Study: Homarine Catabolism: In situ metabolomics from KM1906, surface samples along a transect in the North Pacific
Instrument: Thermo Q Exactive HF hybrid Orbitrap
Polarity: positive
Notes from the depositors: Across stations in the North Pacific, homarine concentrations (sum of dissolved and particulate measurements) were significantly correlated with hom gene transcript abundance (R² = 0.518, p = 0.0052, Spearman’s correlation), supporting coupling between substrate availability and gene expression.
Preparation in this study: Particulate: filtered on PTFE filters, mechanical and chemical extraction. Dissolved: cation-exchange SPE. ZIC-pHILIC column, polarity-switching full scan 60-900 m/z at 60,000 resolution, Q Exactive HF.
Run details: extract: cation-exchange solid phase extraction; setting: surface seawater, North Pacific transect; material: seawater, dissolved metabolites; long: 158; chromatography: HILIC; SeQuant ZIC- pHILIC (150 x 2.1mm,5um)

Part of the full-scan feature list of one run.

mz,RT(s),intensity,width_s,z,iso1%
208.127,1073,1.5e4,18,-,-
251.985,1073,1.5e4,65,-,-
781.695,1074,4.9e4,10,-,-
341.862,1074,4.8e4,19,-,-
602.747,1074,3.1e4,15,-,-
258.930,1074,2.7e4,12,-,-
576.805,1074,2.6e4,11,-,-
521.819,1074,2.4e4,12,-,-
808.632,1074,2.3e4,9,-,-
102.034,1074,2.0e4,12,-,-
759.714,1074,2.0e4,7,-,-
557.762,1074,2.0e4,9,-,-
84.045,1074,1.7e4,70,-,-
276.964,1074,1.7e4,10,-,-
202.144,1074,1.5e4,72,-,-
300.844,1075,5.8e4,20,-,-
542.890,1075,4.0e4,12,-,-
352.937,1075,2.5e4,14,-,-
603.744,1075,2.2e4,11,-,-
188.128,1075,1.7e4,24,-,-
213.077,1075,1.7e4,27,-,-
363.844,1075,2.6e4,22,-,-
490.894,1075,2.4e4,15,-,-
562.720,1075,2.2e4,14,-,-
416.374,1075,1.7e4,81,-,-
579.781,1075,1.5e4,12,-,-
337.890,1075,1.5e4,18,-,-
362.848,1076,8.5e4,23,-,-
568.734,1076,5.4e4,15,-,-
590.716,1076,2.1e4,15,-,-
381.855,1076,2.0e4,16,-,-
211.097,1076,1.6e4,119,-,-
89.060,1076,1.5e4,25,-,-
366.911,1077,2.9e4,17,-,-
82.053,1077,1.8e4,40,-,-
544.799,1077,1.7e4,24,-,-
202.180,1077,1.5e4,9,-,-
77.039,1078,4.1e4,14,-,-
369.861,1078,2.0e4,22,-,-
328.834,1080,6.9e4,24,-,-
480.818,1080,2.4e4,27,-,-
662.769,1080,1.8e4,27,-,-
124.043,1080,1.7e4,10,-,-
110.060,1080,1.6e4,79,-,-
143.011,1081,1.5e4,13,-,-
101.080,1081,1.5e4,102,-,-
456.883,1083,2.0e4,94,-,-
600.850,1084,1.6e4,5,-,-
475.894,1085,2.0e4,19,-,-
379.901,1085,2.0e4,20,-,-
173.081,1085,1.7e4,49,-,-
227.248,1086,1.8e4,37,-,-
129.066,1086,1.6e4,12,-,-
395.920,1087,3.5e4,112,-,-
230.175,1087,1.6e4,71,-,-
135.067,1089,1.7e4,55,-,-
97.065,1089,1.7e4,133,-,-
93.045,1090,1.7e4,33,-,-
500.891,1093,1.5e4,19,-,-
393.958,1094,1.6e4,13,-,-
127.087,1094,1.6e4,27,-,-
357.974,1094,1.5e4,20,-,-
158.118,1094,1.4e4,8,-,-
392.961,1095,2.3e4,55,-,-
124.041,1098,2.8e4,20,-,-
340.268,1098,2.0e4,77,-,-
442.814,1100,1.7e4,13,-,-
227.245,1100,1.7e4,37,-,-
386.818,1101,7.0e4,12,-,-
359.881,1101,6.4e4,13,-,-
408.801,1101,3.7e4,8,-,-
462.854,1101,1.9e4,12,-,-
164.971,1102,1.6e4,27,-,-
420.832,1102,1.6e4,14,-,-
249.185,1102,1.5e4,9,-,-
314.147,1102,1.5e4,6,-,-
469.939,1103,3.6e4,64,-,-
73.077,1103,1.7e4,96,-,-
333.056,1103,1.7e4,61,-,-
484.836,1103,1.5e4,15,-,-
387.913,1104,1.8e4,10,-,-
430.783,1104,1.7e4,8,-,-
362.929,1104,1.6e4,30,-,-
473.898,1105,2.2e4,90,-,-
334.090,1105,1.8e4,66,-,-
399.347,1105,1.5e4,18,-,-
207.018,1106,2.0e4,83,-,-
61.049,1107,1.5e4,40,-,-
165.068,1110,1.7e4,41,-,-
289.249,1110,1.6e4,23,-,-
95.025,1112,5.7e4,98,-,-
141.051,1113,5.3e4,256,1,19
175.119,1113,2.3e4,37,-,-
420.332,1113,1.8e4,66,-,-
383.877,1113,1.5e4,27,-,-
77.039,1114,4.1e4,45,-,-
300.928,1114,2.3e4,17,-,-
128.082,1114,1.6e4,46,-,-
143.011,1114,1.6e4,10,-,-
500.890,1114,1.5e4,23,-,-
124.041,1115,2.6e4,18,-,-
188.128,1115,1.4e4,47,-,-
308.886,1116,1.7e4,25,-,-
244.933,1117,3.4e4,125,-,-
600.850,1117,2.0e4,42,-,-
143.107,1120,1.8e4,40,-,-
321.914,1121,2.7e4,50,-,-
294.973,1121,1.6e4,18,-,-
578.868,1121,1.5e4,13,-,-
133.097,1121,1.5e4,7,-,-
180.940,1121,1.5e4,23,-,-
480.860,1122,1.8e4,18,-,-
447.348,1123,1.5e4,19,-,-
123.117,1124,2.0e4,28,-,-
211.062,1124,1.4e4,41,-,-
184.920,1125,1.6e4,23,-,-
125.096,1125,1.8e4,119,-,-
170.118,1125,1.5e4,11,-,-
200.968,1126,1.9e4,69,-,-
537.167,1126,1.5e4,10,-,-
256.984,1126,1.5e4,7,-,-
193.002,1127,2.3e4,70,-,-
398.914,1127,2.1e4,82,-,-
227.249,1127,1.8e4,23,-,-
172.116,1127,1.6e4,54,-,-
522.873,1127,1.6e4,38,-,-
73.077,1127,1.6e4,39,-,-
462.147,1128,2.0e4,65,-,-
311.945,1128,1.7e4,25,-,-
111.040,1128,1.6e4,44,-,-
362.929,1129,1.8e4,138,-,-
340.349,1129,1.5e4,8,-,-
214.984,1130,1.7e4,89,-,-
416.374,1133,1.6e4,8,-,-
210.197,1133,1.5e4,6,-,-
188.948,1133,1.5e4,45,-,-
479.864,1134,2.5e4,24,-,-
249.185,1134,1.5e4,11,-,-
273.961,1134,1.5e4,22,-,-
130.958,1135,1.7e4,73,-,-
304.900,1136,3.5e4,145,-,-
174.113,1136,1.4e4,34,-,-
136.950,1137,5.1e4,69,-,-
323.910,1137,1.7e4,47,-,-
470.938,1138,1.5e4,17,-,-
84.045,1138,1.5e4,34,-,-
397.916,1139,3.5e4,93,-,-
107.071,1139,2.9e4,137,-,-
236.898,1139,1.7e4,23,-,-
383.877,1139,1.7e4,35,-,-
183.102,1139,1.6e4,46,-,-
171.960,1140,1.5e4,86,-,-
166.050,1140,1.5e4,19,-,-
120.072,1142,1.7e4,14,-,-
173.081,1142,1.6e4,27,-,-
356.280,1142,1.5e4,56,-,-
482.837,1143,2.3e4,22,-,-
381.881,1143,1.7e4,100,-,-
322.868,1144,1.4e4,14,-,-
261.121,1147,1.7e4,50,-,-
82.014,1148,1.8e4,10,-,-
97.051,1148,1.7e4,15,-,-
582.839,1148,1.7e4,74,-,-
120.024,1148,1.6e4,16,-,-
227.251,1149,1.9e4,20,-,-
94.046,1149,1.5e4,16,-,-
77.039,1150,4.5e4,25,-,-
240.142,1151,1.7e4,60,-,-
93.070,1152,1.5e4,4,-,-
221.017,1154,1.5e4,34,-,-
522.873,1154,1.7e4,7,-,-
109.076,1154,1.6e4,18,-,-
447.347,1156,1.6e4,51,-,-
89.060,1156,1.6e4,53,-,-
356.280,1156,1.5e4,15,-,-
344.893,1157,2.6e4,21,-,-
210.197,1157,1.5e4,28,-,-
239.128,1160,1.9e4,37,-,-
124.041,1161,2.6e4,55,-,-
249.185,1161,1.6e4,22,-,-
151.112,1161,1.5e4,16,-,-
229.199,1161,1.5e4,16,-,-
334.090,1163,1.7e4,15,-,-
184.920,1164,1.6e4,17,-,-
316.189,1164,1.5e4,11,-,-
197.154,1165,1.5e4,8,-,-
209.154,1167,1.7e4,22,-,-
185.154,1167,1.6e4,22,-,-
139.050,1168,1.7e4,14,-,-
171.102,1168,1.7e4,13,-,-
304.248,1168,1.6e4,75,-,-
412.889,1168,1.6e4,21,-,-
322.910,1168,8.3e4,186,-,-
399.891,1168,5.5e4,163,-,-
256.264,1168,5.3e4,59,-,-
422.870,1168,5.2e4,235,-,-
478.866,1168,4.7e4,93,-,-
379.902,1168,2.0e4,32,-,-
100.025,1168,1.9e4,179,-,-
340.882,1168,1.8e4,58,-,-
313.984,1169,3.2e4,14,-,-
275.928,1169,3.2e4,173,-,-
211.097,1169,2.2e4,28,-,-
125.096,1169,2.0e4,23,-,-
232.114,1169,1.9e4,10,-,-
236.898,1169,1.6e4,11,-,-
110.060,1169,1.6e4,39,-,-
125.108,1169,1.4e4,83,-,-
89.108,1170,4.8e4,237,-,-
85.051,1170,4.1e4,14,-,-
136.062,1170,2.2e4,14,-,-
86.097,1170,2.2e4,12,-,-
128.107,1170,2.1e4,91,-,-
153.077,1170,1.9e4,38,-,-
127.076,1170,1.9e4,196,-,-
82.014,1170,1.6e4,17,-,-
144.081,1170,1.6e4,14,-,-
211.062,1170,1.6e4,30,-,-
108.045,1170,1.6e4,23,-,-
111.067,1171,7.5e4,299,-,-
96.056,1171,5.6e4,12,-,-
123.056,1171,2.9e4,22,-,-
122.060,1171,1.7e4,22,-,-
354.994,1171,1.6e4,7,-,-
84.081,1171,1.5e4,5,-,-
159.022,1172,3.0e4,13,-,-
97.051,1172,2.3e4,24,-,-
228.105,1172,2.0e4,129,-,-
77.039,1173,5.1e4,38,-,-
70.041,1173,2.5e4,11,-,-
104.107,1173,2.0e4,27,-,-
127.112,1173,1.9e4,5,-,-
148.112,1173,1.7e4,37,-,-
383.877,1174,1.6e4,6,-,-
380.859,1174,1.6e4,21,-,-
234.116,1174,1.5e4,77,-,-
226.904,1174,1.5e4,17,-,-
142.939,1175,3.0e4,119,-,-
184.170,1175,2.1e4,115,-,-
475.894,1175,1.8e4,27,-,-
325.897,1175,1.7e4,30,-,-
401.888,1176,4.7e4,162,-,-
91.051,1176,2.9e4,47,-,-
179.064,1176,2.0e4,34,-,-
210.930,1176,1.6e4,100,-,-
216.160,1176,1.6e4,159,-,-
179.010,1176,1.5e4,20,-,-
143.011,1176,1.5e4,24,-,-
304.937,1177,2.3e4,66,-,-
298.902,1177,1.8e4,6,-,-
166.050,1177,1.6e4,19,-,-
157.029,1178,4.0e4,198,-,-
172.116,1178,1.4e4,48,-,-
474.894,1179,6.4e4,150,-,-
129.077,1179,4.3e4,241,-,-
122.097,1179,1.9e4,22,-,-
233.122,1179,1.8e4,16,-,-
227.251,1179,1.8e4,41,-,-
109.076,1179,1.7e4,21,-,-
140.107,1179,1.6e4,12,-,-
136.076,1179,1.5e4,17,-,-
322.868,1179,1.5e4,15,-,-
246.099,1180,2.8e4,13,-,-
167.107,1180,2.3e4,49,-,-
338.870,1180,2.0e4,97,-,-
337.900,1180,1.8e4,31,-,-
174.113,1180,1.8e4,29,-,-
115.076,1180,1.6e4,85,-,-
416.373,1180,1.5e4,20,-,-
155.107,1181,2.6e4,30,-,-
124.097,1181,2.2e4,75,-,-
318.900,1181,2.0e4,28,-,-
311.945,1181,2.0e4,57,-,-
276.921,1181,1.9e4,14,-,-
152.128,1181,1.9e4,36,-,-
72.045,1181,1.7e4,30,-,-
172.097,1181,1.5e4,15,-,-
176.962,1181,1.5e4,64,-,-
373.947,1181,1.5e4,77,-,-
473.898,1181,1.5e4,21,-,-
316.189,1182,1.7e4,13,-,-
421.873,1182,1.6e4,18,-,-
171.102,1183,1.8e4,74,-,-
212.212,1183,1.8e4,79,-,-
176.093,1184,3.2e4,132,-,-
159.065,1184,1.9e4,119,-,-
98.061,1184,1.8e4,34,-,-
209.154,1184,1.4e4,20,-,-
294.952,1185,4.9e4,214,-,-
412.889,1185,1.8e4,85,-,-
112.087,1185,1.7e4,147,-,-
552.872,1186,1.9e4,137,-,-
195.088,1186,1.9e4,62,-,-
185.117,1186,1.8e4,58,-,-
164.971,1186,1.6e4,22,-,-
128.093,1186,1.5e4,18,-,-
258.916,1186,1.5e4,17,-,-
171.960,1187,2.3e4,46,-,-
175.054,1188,2.4e4,33,-,-
323.910,1188,1.9e4,5,-,-
232.114,1188,1.8e4,7,-,-
255.116,1189,1.5e4,21,-,-
141.051,1190,5.7e4,74,-,-
244.191,1190,5.7e4,563,-,-
140.021,1190,2.6e4,102,-,-
180.940,1190,2.0e4,58,-,-
265.177,1192,1.7e4,47,-,-
284.295,1192,1.7e4,7,-,-
124.041,1193,2.8e4,28,-,-
273.960,1194,1.6e4,47,-,-
103.087,1194,2.3e4,25,-,-
123.067,1195,3.9e4,157,-,-
536.166,1196,2.9e4,7,-,-
173.081,1197,1.6e4,55,-,-
178.903,1197,1.6e4,13,-,-
379.902,1198,1.5e4,18,-,-
212.165,1199,2.0e4,381,-,-
251.985,1199,1.8e4,17,-,-
358.919,1199,1.7e4,44,-,-
136.950,1200,5.9e4,59,-,-
382.877,1200,5.3e4,152,-,-
214.984,1200,2.1e4,86,-,-
188.128,1200,1.6e4,53,-,-
299.943,1200,1.6e4,7,-,-
93.070,1200,1.5e4,14,-,-
195.975,1200,1.4e4,19,-,-
91.030,1201,1.8e4,25,-,-
84.045,1201,1.7e4,20,-,-
169.086,1203,1.6e4,28,-,-
111.081,1204,1.7e4,38,-,-
82.014,1204,1.7e4,68,-,-
73.077,1205,1.7e4,99,-,-
143.011,1206,1.7e4,10,-,-
230.065,1207,3.3e4,82,-,-
124.041,1207,2.4e4,25,-,-
404.859,1207,2.2e4,67,-,-
257.968,1207,1.7e4,21,-,-
233.122,1207,1.6e4,32,-,-
181.122,1208,2.1e4,98,-,-
480.860,1208,1.7e4,21,-,-
142.061,1208,5.5e4,262,-,-
186.953,1208,3.1e4,129,-,-
230.175,1208,1.7e4,20,-,-
402.884,1209,3.6e4,20,-,-
473.898,1209,2.0e4,12,-,-
274.937,1209,1.8e4,15,-,-
150.027,1210,3.0e4,105,-,-
457.880,1210,2.5e4,31,-,-
440.906,1210,2.1e4,71,-,-
294.973,1210,2.0e4,70,-,-
323.910,1210,1.8e4,32,-,-
441.903,1210,1.6e4,7,-,-
475.894,1210,1.6e4,28,-,-
318.939,1211,4.7e4,128,-,-
202.144,1211,1.6e4,8,-,-
89.060,1211,1.5e4,60,-,-
188.128,1212,2.0e4,39,-,-
447.347,1212,1.5e4,30,-,-
124.004,1214,1.6e4,8,-,-
265.177,1215,1.9e4,32,-,-
240.142,1215,1.8e4,20,-,-
316.189,1215,1.6e4,71,-,-
109.076,1215,1.5e4,31,-,-
85.051,1216,5.5e4,14,-,-
277.098,1216,3.7e4,19,-,-
139.988,1216,2.9e4,100,-,-
97.051,1216,2.2e4,22,-,-
456.883,1216,2.0e4,20,-,-
86.097,1216,2.0e4,24,-,-
198.149,1216,2.0e4,138,-,-
335.978,1216,1.9e4,20,-,-
212.212,1216,1.9e4,31,-,-
249.185,1216,1.9e4,43,-,-
340.268,1216,1.9e4,82,-,-
101.080,1216,1.8e4,41,-,-
84.045,1216,1.7e4,17,-,-
170.154,1216,1.7e4,114,-,-
108.056,1216,1.6e4,9,-,-
220.932,1216,1.5e4,32,-,-
120.056,1217,5.2e4,8,-,-
123.056,1217,4.3e4,14,-,-
159.022,1217,3.2e4,10,-,-
69.045,1217,3.1e4,22,-,-
234.134,1217,2.8e4,6,-,-
280.900,1217,2.5e4,103,-,-
135.067,1217,2.4e4,12,-,-
334.090,1217,2.0e4,60,-,-
101.035,1217,1.9e4,96,-,-
121.040,1217,1.7e4,6,-,-
289.249,1217,1.7e4,19,-,-
174.113,1217,1.6e4,14,-,-
122.060,1217,1.6e4,71,-,-
166.050,1217,1.5e4,21,-,-
234.077,1218,6.5e4,223,-,-
127.073,1218,3.5e4,6,-,-
70.041,1218,2.5e4,21,-,-
107.061,1218,2.1e4,10,-,-
98.061,1218,1.8e4,24,-,-
104.107,1218,1.6e4,37,-,-
299.943,1218,1.5e4,20,-,-
